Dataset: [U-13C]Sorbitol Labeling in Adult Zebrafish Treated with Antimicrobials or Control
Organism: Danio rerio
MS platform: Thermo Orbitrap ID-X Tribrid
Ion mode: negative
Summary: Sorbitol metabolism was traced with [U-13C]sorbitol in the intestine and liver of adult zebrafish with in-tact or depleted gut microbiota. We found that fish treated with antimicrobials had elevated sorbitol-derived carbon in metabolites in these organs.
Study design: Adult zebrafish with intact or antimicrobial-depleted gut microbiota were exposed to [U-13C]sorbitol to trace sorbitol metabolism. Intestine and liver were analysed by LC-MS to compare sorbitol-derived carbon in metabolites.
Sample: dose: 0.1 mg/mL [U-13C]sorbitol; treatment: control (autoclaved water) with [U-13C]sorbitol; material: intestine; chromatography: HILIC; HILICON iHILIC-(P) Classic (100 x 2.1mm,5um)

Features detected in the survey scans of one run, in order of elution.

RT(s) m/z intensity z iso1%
150 242.176 4.7e3 - -
150 441.224 4.1e3 - -
150 326.208 3.9e3 - -
150 328.678 3.8e3 - -
150 157.123 5.9e4 - -
150 193.087 1.3e4 - -
150 596.287 1.2e4 - -
150 364.188 9.5e3 - -
150 263.070 9.5e3 - -
150 468.304 9.2e3 - -
150 99.009 8.7e3 - -
150 300.054 8.5e3 - -
150 96.970 8.2e3 - -
150 201.113 5.4e3 - -
150 102.056 5.2e3 - -
150 149.945 4.7e3 - -
150 88.004 4.3e3 - -
151 255.233 7.1e4 - -
151 407.102 1.4e4 - -
151 360.312 6.5e3 - -
151 614.305 6.0e3 - -
151 87.045 5.5e3 - -
151 519.260 5.2e3 - -
151 283.264 3.9e4 - -
151 127.040 1.5e4 - -
151 570.347 1.3e4 1 37
151 161.082 1.2e4 - -
151 75.009 6.5e3 - -
151 116.934 6.2e3 - -
151 227.092 4.4e3 - -
151 158.082 4.4e3 - -
152 131.071 2.4e4 - -
152 257.990 1.0e4 - -
152 143.035 9.6e3 - -
152 444.198 3.8e3 - -
152 109.041 3.7e3 - -
152 467.301 2.4e4 - -
152 328.177 8.7e3 - -
152 418.325 4.5e3 - -
152 407.280 2.8e4 1 27
